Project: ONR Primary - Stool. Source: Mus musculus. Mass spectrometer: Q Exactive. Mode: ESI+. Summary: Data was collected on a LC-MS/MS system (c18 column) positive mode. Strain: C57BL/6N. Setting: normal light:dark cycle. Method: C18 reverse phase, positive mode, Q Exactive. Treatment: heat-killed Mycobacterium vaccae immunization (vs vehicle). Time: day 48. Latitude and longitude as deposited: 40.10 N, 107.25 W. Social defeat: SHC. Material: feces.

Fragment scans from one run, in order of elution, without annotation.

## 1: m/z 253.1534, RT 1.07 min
peak 58.0658 5 / peak 60.0449 7 / peak 62.0783 4 / peak 84.0808 11 / peak 86.0967 9 / peak 96.0455 5 / peak 110.0711 8 / peak 120.0807 10 / peak 136.0752 7 / peak 140.0681 5 / peak 154.0843 7 / peak 208.0972 10 / peak 253.1534 100

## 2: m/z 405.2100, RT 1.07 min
peak 84.0811 9 / peak 84.9905 6 / peak 86.0963 11 / peak 248.7453 6 / peak 375.1971 8 / peak 399.2372 7 / peak 405.2133 100

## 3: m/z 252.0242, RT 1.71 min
peak 70.0658 8 / peak 84.0811 7 / peak 86.0966 7 / peak 207.0772 12 / peak 226.0442 7 / peak 233.0910 9 / peak 252.0240 100

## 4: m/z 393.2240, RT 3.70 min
peak 70.0655 6 / peak 72.0812 5 / peak 84.0809 4 / peak 86.0963 5 / peak 104.0708 3 / peak 116.9897 4 / peak 145.1008 4 / peak 147.0807 5 / peak 271.1700 7 / peak 357.2538 9 / peak 375.2202 6 / peak 375.2640 5 / peak 393.2267 100

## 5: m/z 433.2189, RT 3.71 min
peak 67.0397 6 / peak 70.0653 8 / peak 81.0702 8 / peak 91.9112 8 / peak 95.0853 12 / peak 105.0693 8 / peak 107.0854 9 / peak 109.1013 8 / peak 120.0118 7 / peak 124.0394 10 / peak 145.1012 9 / peak 147.1162 9 / peak 159.1177 9 / peak 161.1312 8 / peak 199.1489 11 / peak 255.2113 12 / peak 271.2052 10 / peak 343.1964 8 / peak 351.1868 11 / peak 386.7985 9 / peak 420.9103 7 / peak 433.2230 100

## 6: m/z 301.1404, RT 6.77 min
peak 91.9108 7 / peak 301.1410 100

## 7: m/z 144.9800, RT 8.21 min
peak 62.9295 21 / peak 103.9556 13 / peak 121.9662 100 / peak 144.9822 3

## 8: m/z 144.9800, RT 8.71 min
peak 62.9295 20 / peak 103.9556 14 / peak 121.9662 100 / peak 144.9821 3

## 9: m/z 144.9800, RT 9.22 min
peak 62.9295 20 / peak 103.9556 13 / peak 121.9662 100 / peak 144.9821 3

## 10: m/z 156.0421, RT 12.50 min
peak 71.9137 5 / peak 72.9374 39 / peak 74.0967 23 / peak 90.9478 9 / peak 97.1218 7 / peak 102.9484 8 / peak 113.9637 51 / peak 114.9484 7 / peak 114.9659 9 / peak 115.9640 12 / peak 130.0621 8 / peak 131.9743 31 / peak 132.9587 24 / peak 133.1466 6 / peak 140.9519 7 / peak 142.9672 7 / peak 150.9703 8 / peak 156.0418 100
